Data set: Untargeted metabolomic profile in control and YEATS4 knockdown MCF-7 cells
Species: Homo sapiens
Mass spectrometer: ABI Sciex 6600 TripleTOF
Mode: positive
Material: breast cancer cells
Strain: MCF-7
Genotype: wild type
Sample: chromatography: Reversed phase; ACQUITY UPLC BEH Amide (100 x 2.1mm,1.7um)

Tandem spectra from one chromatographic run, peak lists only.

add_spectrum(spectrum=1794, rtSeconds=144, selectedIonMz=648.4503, mz_array=np.array([60.0805, 86.0975, 99.0713, 104.1094, 153.1802, 184.0793, 206.1875, 227.8552, 247.8984, 256.0834, 259.8031, 332.1657, 354.0136, 355.0800, 437.1059, 489.3871, 507.3731, 648.4512]), intensity_array=np.array([2, 4, 2, 2, 2, 100, 2, 2, 2, 2, 2, 2, 2, 2, 2, 2, 2, 69]))

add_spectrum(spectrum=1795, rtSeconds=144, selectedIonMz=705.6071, mz_array=np.array([60.0794, 86.0988, 125.0033, 184.0793, 185.0856, 648.4620]), intensity_array=np.array([2, 3, 2, 100, 10, 4]))

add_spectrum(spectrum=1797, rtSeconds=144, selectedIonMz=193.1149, mz_array=np.array([45.9072, 54.0359, 59.0523, 80.0487, 81.0502, 83.0386, 93.0472, 107.0625, 110.0805, 121.0812, 122.0791, 123.0812, 124.0873, 134.0712, 148.0938, 149.0908, 151.1312, 175.1039]), intensity_array=np.array([6, 6, 12, 12, 37, 6, 12, 23, 6, 18, 100, 6, 6, 12, 18, 18, 12, 61]))

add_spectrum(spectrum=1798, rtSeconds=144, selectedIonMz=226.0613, mz_array=np.array([57.0723, 67.0391, 68.0509, 70.0643, 79.0547, 81.0477, 82.9976, 91.0571, 101.9511, 102.9696, 107.0552, 120.0596, 122.0698, 123.0703, 164.0749, 175.0704, 180.1082, 193.1208]), intensity_array=np.array([50, 25, 25, 25, 25, 100, 25, 50, 50, 50, 50, 50, 75, 75, 50, 75, 50, 50]))

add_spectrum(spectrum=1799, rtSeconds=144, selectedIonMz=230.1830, mz_array=np.array([41.0379, 43.0544, 44.0505, 55.0573, 57.0691, 67.0552, 69.0703, 71.0926, 79.0385, 81.0755, 83.0885, 86.0649, 93.0743, 95.0521, 99.0461, 100.0796, 157.0801, 166.1625]), intensity_array=np.array([20, 40, 40, 40, 60, 40, 60, 20, 20, 20, 100, 20, 40, 20, 20, 20, 40, 60]))

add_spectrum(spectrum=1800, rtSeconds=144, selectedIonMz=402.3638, mz_array=np.array([60.0816, 61.0836, 85.0315, 86.0323, 87.0337, 89.0380, 100.0500, 109.0830, 134.0598, 137.1051, 147.0813, 161.0878, 165.1297, 201.2072, 239.1721, 343.3021, 385.1058, 402.3637]), intensity_array=np.array([28, 18, 100, 57, 46, 9, 9, 9, 9, 9, 9, 9, 9, 9, 18, 18, 18, 86]))

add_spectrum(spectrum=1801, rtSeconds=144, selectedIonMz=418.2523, mz_array=np.array([56.0513, 67.0495, 85.0289, 86.0988, 95.0356, 130.0659, 146.0689, 151.0655, 162.0846, 174.0770, 184.0698, 245.2040, 254.2627, 275.0806, 286.3303, 313.1065, 326.0215, 384.1053]), intensity_array=np.array([11, 6, 11, 100, 6, 11, 11, 6, 6, 6, 11, 6, 6, 6, 6, 6, 6, 11]))

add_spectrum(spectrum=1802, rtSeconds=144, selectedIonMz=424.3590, mz_array=np.array([55.0541, 60.0827, 69.0691, 81.0705, 83.0847, 85.0289, 86.1001, 95.0877, 97.1087, 105.0723, 111.1239, 119.0884, 133.1063, 144.1070, 161.1395, 163.1456, 175.1467, 424.3573]), intensity_array=np.array([3, 8, 7, 3, 7, 61, 3, 5, 3, 3, 3, 3, 5, 5, 3, 3, 3, 100]))

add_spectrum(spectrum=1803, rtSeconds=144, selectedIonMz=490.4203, mz_array=np.array([60.0794, 85.0289, 86.0962, 122.9549, 125.0048, 127.0464, 133.0885, 154.0250, 166.0629, 183.0968, 184.0793, 189.1998, 228.9916, 255.8001, 258.3214, 262.3008, 424.3602, 490.4198]), intensity_array=np.array([3, 13, 6, 3, 10, 3, 3, 3, 3, 3, 6, 3, 3, 3, 3, 3, 13, 100]))

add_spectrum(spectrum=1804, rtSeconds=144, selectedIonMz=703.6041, mz_array=np.array([55.9188, 142.9923, 184.0812, 185.0817, 186.0849, 195.8726, 249.7606, 311.1227, 324.0756, 335.2285, 351.3427, 391.2166, 395.8193, 426.7752, 438.9178, 476.5085, 490.4291, 701.0350]), intensity_array=np.array([3, 3, 100, 3, 3, 3, 3, 3, 3, 3, 3, 3, 3, 3, 3, 3, 11, 6]))

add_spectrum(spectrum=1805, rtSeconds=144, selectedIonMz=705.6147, mz_array=np.array([125.0048, 184.0755, 185.0836]), intensity_array=np.array([3, 100, 10]))

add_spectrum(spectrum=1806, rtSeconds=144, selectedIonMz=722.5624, mz_array=np.array([82.8990, 104.1094, 184.0831, 185.0779, 468.3253, 496.3603, 704.5596, 705.5447, 722.5602]), intensity_array=np.array([4, 4, 100, 6, 4, 10, 4, 19, 67]))

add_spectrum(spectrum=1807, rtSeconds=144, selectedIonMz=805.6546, mz_array=np.array([60.0838, 67.0150, 72.0951, 80.9023, 101.8745, 124.9986, 133.0706, 133.8597, 152.9837, 166.0701, 184.0831, 196.9007, 210.8081, 301.1203, 524.9397, 722.5640, 787.6323, 805.6525]), intensity_array=np.array([3, 3, 3, 3, 3, 5, 3, 3, 3, 3, 100, 3, 3, 3, 5, 23, 8, 52]))

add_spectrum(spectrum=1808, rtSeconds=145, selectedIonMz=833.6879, mz_array=np.array([184.0793, 281.0612, 805.6525, 815.6719, 833.6796]), intensity_array=np.array([100, 4, 10, 4, 47]))

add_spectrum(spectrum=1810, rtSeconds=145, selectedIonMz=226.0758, mz_array=np.array([76.0598, 79.0573, 95.0631, 99.0644, 101.9526, 103.0482, 107.0509, 123.0564, 125.0380, 127.1463, 134.0973, 135.0576, 138.0465, 148.0238, 152.1143, 164.0859, 166.0504, 175.0706]), intensity_array=np.array([33, 33, 33, 33, 67, 33, 100, 67, 33, 33, 33, 33, 33, 33, 33, 67, 33, 67]))

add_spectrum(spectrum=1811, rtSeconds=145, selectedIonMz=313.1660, mz_array=np.array([81.0743, 86.0976, 91.0558, 93.0731, 103.0596, 120.0844, 133.9916, 134.1022, 136.0672, 149.0309, 152.0571, 157.0714, 166.0939, 176.0930, 203.8073, 226.0516, 226.1615, 229.0854]), intensity_array=np.array([5, 9, 18, 5, 5, 100, 5, 5, 18, 5, 5, 5, 9, 5, 5, 5, 5, 5]))

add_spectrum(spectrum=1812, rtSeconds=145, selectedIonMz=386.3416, mz_array=np.array([58.0651, 60.0806, 71.0880, 72.0916, 81.0718, 83.0655, 85.0303, 86.0989, 95.1029, 120.0890, 121.1076, 124.9971, 130.0564, 136.0672, 144.1071, 307.2778, 327.2589, 386.3400]), intensity_array=np.array([3, 6, 3, 3, 3, 3, 100, 3, 3, 9, 3, 3, 3, 6, 3, 6, 9, 23]))

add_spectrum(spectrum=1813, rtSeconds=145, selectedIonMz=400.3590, mz_array=np.array([60.0828, 85.0316, 144.1071, 239.2441, 341.2822, 400.3567]), intensity_array=np.array([9, 100, 3, 4, 8, 45]))

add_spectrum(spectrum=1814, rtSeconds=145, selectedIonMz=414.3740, mz_array=np.array([60.0828, 85.0303, 123.1187, 144.1055, 239.2397, 253.2645, 341.2796, 355.2923, 400.3567, 414.3742]), intensity_array=np.array([19, 100, 3, 6, 3, 3, 5, 18, 48, 63]))

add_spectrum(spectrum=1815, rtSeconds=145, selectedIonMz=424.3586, mz_array=np.array([60.0806, 67.0553, 69.0739, 81.0718, 83.0899, 85.0290, 95.0864, 97.1019, 109.1007, 111.1211, 125.1008, 144.1071, 147.1224, 157.0573, 245.2329, 283.2025, 365.2929, 414.3713]), intensity_array=np.array([9, 4, 4, 4, 9, 100, 4, 9, 5, 4, 4, 9, 5, 5, 5, 5, 5, 15]))

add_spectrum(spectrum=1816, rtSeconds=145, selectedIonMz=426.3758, mz_array=np.array([60.0828, 85.0316, 95.0878, 144.1038, 265.2615, 367.2994, 426.3751]), intensity_array=np.array([11, 97, 3, 4, 3, 7, 100]))

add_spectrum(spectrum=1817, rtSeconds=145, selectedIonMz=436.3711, mz_array=np.array([60.0817, 85.0303, 86.0989, 97.1047, 125.0050, 144.1038, 184.0853, 201.1058, 247.2529, 265.2546, 269.1854, 283.2025, 306.0670, 367.2994, 426.3722, 436.3751]), intensity_array=np.array([7, 27, 10, 2, 8, 3, 5, 2, 2, 3, 2, 2, 2, 6, 100, 48]))

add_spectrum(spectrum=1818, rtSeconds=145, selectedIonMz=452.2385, mz_array=np.array([60.0806, 69.0704, 85.0303, 86.0950, 98.0682, 104.0550, 105.0581, 108.0070, 120.0844, 125.0018, 137.1464, 139.0174, 146.0640, 174.0661, 279.1821, 280.2775, 311.2792, 436.3692]), intensity_array=np.array([3, 3, 7, 3, 3, 3, 3, 3, 100, 7, 3, 3, 14, 10, 17, 7, 7, 22]))

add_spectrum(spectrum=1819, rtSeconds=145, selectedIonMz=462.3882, mz_array=np.array([47.9539, 60.0839, 71.0856, 73.0433, 86.0976, 90.9137, 103.1010, 120.0844, 125.0034, 136.0639, 140.1448, 147.0695, 166.0703, 184.0776, 201.0639, 228.8005, 341.0252, 462.3928]), intensity_array=np.array([4, 8, 8, 4, 16, 4, 4, 12, 20, 4, 8, 8, 8, 100, 8, 4, 27, 82]))

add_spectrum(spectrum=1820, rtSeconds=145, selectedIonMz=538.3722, mz_array=np.array([73.0493, 86.0963, 113.0538, 124.9673, 147.0764, 148.0306, 149.0652, 151.8890, 184.0776, 223.0611, 281.0591, 282.0755, 283.0583, 299.0853, 415.0582, 417.0562, 462.3867, 505.1444]), intensity_array=np.array([9, 9, 5, 9, 5, 5, 5, 5, 100, 9, 23, 9, 23, 9, 14, 18, 25, 14]))

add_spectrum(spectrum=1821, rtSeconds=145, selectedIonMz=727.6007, mz_array=np.array([74.0485, 86.0989, 95.9848, 104.9716, 146.9826, 173.1754, 178.1091, 184.0814, 221.0632, 242.1221, 277.7703, 282.0614, 283.0677, 343.0291, 538.4304, 544.4639, 668.4624, 727.6016]), intensity_array=np.array([10, 10, 10, 10, 20, 10, 10, 40, 10, 10, 10, 10, 10, 20, 30, 20, 50, 100]))

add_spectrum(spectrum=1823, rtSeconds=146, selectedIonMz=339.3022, mz_array=np.array([55.0511, 57.0384, 69.0727, 81.0743, 82.0440, 83.0873, 95.0850, 97.1088, 98.9791, 104.0579, 107.1106, 109.1081, 120.0906, 123.1219, 128.9002, 136.0639, 148.8594, 339.3067]), intensity_array=np.array([33, 33, 67, 100, 33, 67, 33, 33, 33, 33, 33, 33, 33, 33, 33, 33, 33, 67]))

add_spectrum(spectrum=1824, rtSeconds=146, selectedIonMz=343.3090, mz_array=np.array([57.0702, 58.0672, 70.0655, 85.1029, 95.0960, 115.0877, 121.1061, 141.1081, 183.1882, 240.2407, 321.3897]), intensity_array=np.array([4, 3, 4, 3, 3, 3, 3, 3, 3, 100, 3]))

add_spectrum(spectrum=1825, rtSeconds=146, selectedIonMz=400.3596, mz_array=np.array([60.0817, 85.0303, 144.1055, 239.2463, 341.2848, 400.3567]), intensity_array=np.array([8, 100, 3, 4, 8, 47]))

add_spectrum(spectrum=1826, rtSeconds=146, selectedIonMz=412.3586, mz_array=np.array([57.0373, 60.0817, 81.0731, 85.0329, 95.0892, 97.1033, 123.1172, 135.1246, 144.1038, 149.1390, 157.0556, 227.1326, 239.2419, 269.1877, 341.2796, 353.2819, 400.3595, 412.3598]), intensity_array=np.array([2, 5, 2, 100, 2, 3, 2, 2, 4, 2, 3, 2, 5, 4, 13, 8, 79, 41]))

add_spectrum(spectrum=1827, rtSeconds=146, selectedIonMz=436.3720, mz_array=np.array([60.0839, 71.0761, 85.0316, 86.1015, 98.9874, 104.0564, 121.0071, 125.0034, 131.0150, 157.0626, 166.0685, 168.8163, 172.0841, 184.0795, 241.0888, 306.6647, 412.3655, 436.3780]), intensity_array=np.array([6, 2, 8, 17, 2, 6, 2, 35, 2, 2, 4, 2, 2, 23, 2, 4, 8, 100]))

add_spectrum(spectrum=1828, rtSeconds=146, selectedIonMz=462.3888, mz_array=np.array([60.0828, 73.0433, 85.1029, 86.0989, 125.0018, 133.0983, 145.9978, 147.0695, 152.0675, 166.0667, 184.0776, 211.0962, 234.2834, 341.0356, 359.0373, 429.1131, 436.3692, 462.3897]), intensity_array=np.array([13, 4, 8, 26, 25, 4, 4, 8, 4, 4, 100, 4, 4, 21, 8, 8, 29, 96]))

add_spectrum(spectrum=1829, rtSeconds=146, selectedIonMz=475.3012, mz_array=np.array([81.0731, 82.0555, 83.0847, 95.0892, 109.1051, 114.1143, 137.0081, 155.0192, 184.0757, 200.0469, 203.2520, 211.0390, 253.0699, 256.0814, 290.0261, 339.2963, 396.9502, 462.3897]), intensity_array=np.array([20, 20, 40, 20, 40, 20, 40, 60, 60, 20, 20, 40, 20, 20, 20, 40, 40, 100]))

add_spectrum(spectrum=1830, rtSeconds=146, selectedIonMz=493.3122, mz_array=np.array([41.0397, 67.0461, 69.0704, 71.0892, 95.0878, 97.1047, 98.9874, 109.0802, 121.1045, 155.0122, 229.0556, 247.2529, 265.2569, 329.1531, 339.3041, 392.9089, 403.0890, 475.3010]), intensity_array=np.array([4, 4, 8, 4, 8, 4, 12, 8, 8, 30, 8, 8, 17, 8, 100, 8, 8, 8]))

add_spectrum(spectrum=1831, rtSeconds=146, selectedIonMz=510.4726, mz_array=np.array([60.0817, 73.9905, 81.0680, 85.0303, 86.1002, 97.0964, 121.1030, 144.0785, 155.0174, 184.0833, 203.1318, 229.0492, 243.0545, 265.2661, 329.1633, 339.3067, 475.3072, 510.4744]), intensity_array=np.array([8, 4, 4, 31, 4, 4, 4, 4, 8, 21, 4, 4, 4, 4, 8, 21, 8, 100]))

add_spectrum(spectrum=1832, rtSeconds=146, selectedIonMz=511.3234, mz_array=np.array([40.0002, 41.0406, 61.0881, 69.0727, 74.8731, 83.0911, 85.0303, 107.0902, 149.1407, 155.0139, 173.0237, 184.0833, 265.2638, 339.2989, 340.3067, 467.3530, 475.2949, 493.1692]), intensity_array=np.array([2, 2, 2, 2, 2, 2, 6, 4, 4, 11, 6, 4, 4, 100, 4, 4, 6, 4]))

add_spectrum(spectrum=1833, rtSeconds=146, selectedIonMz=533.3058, mz_array=np.array([96.1198, 109.1007, 122.0731, 143.0160, 177.0005, 183.0932, 195.0064, 247.0651, 268.2224, 269.0516, 294.9098, 339.3015, 340.3015, 347.2299, 441.2562, 511.4941, 515.3026, 533.3033]), intensity_array=np.array([3, 3, 3, 3, 9, 3, 28, 3, 3, 6, 3, 29, 6, 3, 16, 6, 6, 100]))

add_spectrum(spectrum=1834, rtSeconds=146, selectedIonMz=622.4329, mz_array=np.array([84.0290, 104.1109, 113.8967, 115.8820, 155.1067, 176.9968, 184.0795, 195.0142, 238.8247, 252.8934, 274.8152, 337.1253, 339.3170, 378.3789, 441.2562, 533.3033, 533.4559, 622.4254]), intensity_array=np.array([3, 3, 3, 3, 3, 3, 100, 10, 3, 3, 3, 3, 7, 7, 3, 29, 7, 42]))

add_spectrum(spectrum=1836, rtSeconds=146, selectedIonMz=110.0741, mz_array=np.array([49.0540, 49.9946, 53.9946, 56.0492, 60.0141, 60.9683, 61.8914, 65.0383, 66.0384, 66.9851, 69.0808, 70.9884, 81.0464, 82.0541, 83.0668, 93.0473, 95.0384, 98.8588]), intensity_array=np.array([50, 43, 43, 100, 43, 43, 43, 43, 100, 43, 43, 43, 100, 50, 100, 50, 50, 50]))

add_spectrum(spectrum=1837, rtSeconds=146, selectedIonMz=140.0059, mz_array=np.array([43.0194, 54.0349, 54.9874, 56.0503, 56.9683, 67.0300, 68.0243, 69.0119, 70.0290, 71.9567, 73.9626, 81.0452, 83.0488, 94.0450, 95.0261, 97.0021, 98.0750, 98.9776]), intensity_array=np.array([13, 13, 100, 7, 13, 20, 13, 7, 7, 20, 7, 20, 7, 7, 13, 7, 20, 97]))

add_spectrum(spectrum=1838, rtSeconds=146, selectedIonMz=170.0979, mz_array=np.array([56.0513, 81.0452, 82.0567, 83.0629, 93.0459, 110.0746, 134.0631]), intensity_array=np.array([9, 4, 6, 33, 26, 100, 5]))

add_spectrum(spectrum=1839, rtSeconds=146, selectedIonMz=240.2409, mz_array=np.array([56.0503, 66.0361, 69.0364, 73.0325, 83.0629, 89.0606, 93.0500, 97.9957, 98.9776, 99.9826, 105.0248, 109.1021, 110.0731, 122.0901, 136.0622, 142.0562, 143.0680, 240.2405]), intensity_array=np.array([12, 12, 12, 12, 35, 12, 12, 12, 47, 12, 12, 12, 100, 12, 12, 12, 12, 24]))

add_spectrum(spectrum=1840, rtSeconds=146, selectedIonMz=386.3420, mz_array=np.array([60.0816, 71.0867, 85.0303, 86.8765, 87.0180, 87.9737, 95.0877, 97.1060, 109.1021, 127.1557, 130.0515, 136.0671, 144.1087, 151.1537, 207.2181, 224.1517, 296.2168, 327.2688]), intensity_array=np.array([14, 7, 100, 4, 4, 4, 7, 4, 4, 4, 4, 20, 4, 4, 7, 7, 7, 26]))

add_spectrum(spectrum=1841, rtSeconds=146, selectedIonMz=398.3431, mz_array=np.array([60.0816, 85.0303, 144.1054, 237.2309, 339.2650, 398.3456]), intensity_array=np.array([12, 100, 4, 2, 6, 30]))

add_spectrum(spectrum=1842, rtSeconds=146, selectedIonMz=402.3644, mz_array=np.array([60.0838, 81.0705, 85.0303, 86.0337, 87.0325, 103.0781, 144.1037, 146.1115, 342.2952, 343.2892, 398.3427, 402.3639]), intensity_array=np.array([8, 3, 100, 22, 16, 3, 8, 3, 3, 11, 38, 40]))

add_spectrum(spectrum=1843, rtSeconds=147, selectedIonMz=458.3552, mz_array=np.array([46.0320, 71.0773, 74.0714, 85.0316, 86.0989, 95.0137, 99.9433, 120.0273, 125.0065, 126.1167, 146.9893, 162.0453, 177.9477, 184.0889, 235.0411, 257.0402, 399.2661, 402.3582]), intensity_array=np.array([17, 17, 17, 34, 34, 17, 17, 17, 17, 17, 17, 17, 17, 17, 17, 17, 68, 100]))

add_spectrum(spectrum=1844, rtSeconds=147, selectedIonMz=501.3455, mz_array=np.array([48.9940, 81.0528, 85.0342, 122.0730, 122.9597, 126.0394, 146.0996, 173.8269, 199.1672, 210.7592, 238.2581, 269.1045, 303.0966, 308.1898, 312.9425, 328.9540, 335.8902, 380.2728]), intensity_array=np.array([3, 3, 3, 100, 3, 6, 3, 3, 3, 3, 3, 3, 3, 3, 3, 3, 3, 17]))

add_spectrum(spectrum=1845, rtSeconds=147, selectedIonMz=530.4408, mz_array=np.array([60.0816, 81.0464, 85.0290, 95.0877, 99.0447, 121.1075, 122.0730, 123.0781, 136.0605, 149.0737, 164.0930, 174.0177, 189.1708, 216.9928, 316.2153, 408.3056, 409.3172, 471.3138]), intensity_array=np.array([3, 3, 8, 3, 3, 3, 100, 19, 3, 3, 3, 3, 3, 3, 5, 5, 22, 10]))

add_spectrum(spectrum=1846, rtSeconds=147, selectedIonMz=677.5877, mz_array=np.array([122.0730, 184.0794, 408.3113, 409.3229, 530.4410, 677.5913]), intensity_array=np.array([6, 100, 4, 6, 10, 13]))

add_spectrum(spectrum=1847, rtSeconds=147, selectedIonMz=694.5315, mz_array=np.array([86.0989, 94.9809, 108.1354, 133.0934, 172.9904, 184.0794, 185.0780, 199.8779, 230.8563, 314.7899, 450.3029, 468.3224, 483.1705, 553.5287, 570.2314, 635.3627, 677.5986, 694.5387]), intensity_array=np.array([10, 10, 10, 10, 10, 100, 10, 10, 10, 10, 10, 20, 10, 10, 10, 10, 31, 98]))

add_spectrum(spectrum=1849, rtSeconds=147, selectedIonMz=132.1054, mz_array=np.array([41.0406, 41.9440, 43.0194, 44.0505, 45.9100, 55.0114, 62.9306, 68.0509, 74.0642, 77.0410, 78.0397, 86.0115, 91.0531, 93.0554, 105.0695, 115.0574, 117.0620, 130.0772]), intensity_array=np.array([20, 17, 20, 20, 20, 20, 100, 20, 40, 40, 20, 60, 20, 20, 20, 20, 60, 20]))

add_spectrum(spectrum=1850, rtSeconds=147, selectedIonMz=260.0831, mz_array=np.array([44.0346, 55.0562, 56.9503, 62.0618, 62.9272, 69.0715, 73.0301, 89.0394, 93.0690, 98.9790, 112.1084, 113.0612, 121.9923, 127.0512, 131.0374, 136.9373, 242.0760, 260.0841]), intensity_array=np.array([25, 25, 25, 50, 25, 75, 25, 25, 25, 100, 25, 75, 25, 25, 25, 50, 50, 100]))

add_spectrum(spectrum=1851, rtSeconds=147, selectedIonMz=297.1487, mz_array=np.array([48.0620, 81.0464, 85.0679, 102.0633, 111.0499, 115.0303, 121.0581, 122.0745, 123.0875, 124.0936, 136.0704, 137.0656, 139.0820, 144.0514, 181.1131, 238.1084, 280.1173, 281.0590]), intensity_array=np.array([14, 29, 14, 14, 14, 14, 14, 81, 100, 43, 14, 14, 14, 29, 29, 57, 29, 29]))

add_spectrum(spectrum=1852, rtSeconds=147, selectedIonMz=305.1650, mz_array=np.array([56.0492, 61.0122, 67.0449, 81.0502, 86.1015, 92.0576, 98.0639, 104.0592, 122.0714, 132.1046, 136.0458, 146.0673, 165.0269, 173.0477, 204.9444, 220.1259, 232.1114, 238.0585]), intensity_array=np.array([100, 100, 33, 33, 100, 33, 33, 100, 33, 33, 33, 67, 33, 33, 33, 33, 33, 33]))

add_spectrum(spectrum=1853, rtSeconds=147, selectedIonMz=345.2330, mz_array=np.array([59.0523, 60.0664, 62.0706, 69.0691, 76.0230, 81.9676, 97.0686, 99.0853, 104.0564, 107.0887, 121.0967, 123.1155, 136.0671, 210.0865, 224.2064, 257.9377, 282.1957, 300.2212]), intensity_array=np.array([12, 12, 12, 12, 12, 12, 12, 12, 12, 24, 12, 12, 100, 61, 37, 24, 37, 24]))

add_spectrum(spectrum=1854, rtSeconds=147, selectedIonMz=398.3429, mz_array=np.array([60.0827, 85.0303, 144.1037, 219.2177, 237.2288, 339.2728, 398.3427]), intensity_array=np.array([10, 100, 5, 2, 3, 6, 45]))

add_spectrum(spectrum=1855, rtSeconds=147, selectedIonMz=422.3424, mz_array=np.array([60.0816, 64.9069, 67.0541, 69.0715, 83.0885, 85.0303, 110.0717, 123.1187, 136.0573, 144.1054, 156.0848, 179.1120, 219.2219, 237.2223, 339.2650, 363.2621, 398.3456, 422.3391]), intensity_array=np.array([10, 3, 5, 5, 5, 100, 8, 5, 5, 5, 5, 5, 5, 5, 10, 5, 67, 27]))

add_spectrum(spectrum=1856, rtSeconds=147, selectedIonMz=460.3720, mz_array=np.array([60.0795, 86.0963, 101.1142, 109.0654, 125.0065, 130.0131, 184.0832, 200.0289, 226.7641, 249.2057, 270.8664, 276.0605, 279.1209, 307.0683, 362.7802, 375.1897, 422.3535, 460.3699]), intensity_array=np.array([10, 30, 10, 10, 10, 10, 20, 10, 10, 10, 10, 10, 10, 10, 10, 30, 20, 100]))

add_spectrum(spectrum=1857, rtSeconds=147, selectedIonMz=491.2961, mz_array=np.array([59.0469, 86.1002, 136.0687, 144.1054, 155.0156, 181.0072, 184.0718, 202.0555, 229.0576, 240.2906, 263.0617, 289.1219, 314.9096, 331.2291, 337.2903, 342.9247, 432.3036, 460.3820]), intensity_array=np.array([33, 33, 67, 33, 33, 33, 33, 33, 67, 33, 33, 33, 33, 33, 100, 67, 67, 67]))

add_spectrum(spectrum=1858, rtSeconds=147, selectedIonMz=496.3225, mz_array=np.array([83.0629, 89.0593, 101.0436, 111.0558, 136.0655, 177.1219, 184.0832, 186.1100, 197.0329, 202.1953, 225.0046, 247.8100, 265.8705, 268.0059, 299.9996, 427.1558, 452.3929, 491.4289]), intensity_array=np.array([25, 25, 25, 25, 100, 25, 100, 25, 25, 25, 25, 50, 25, 25, 50, 50, 50, 50]))
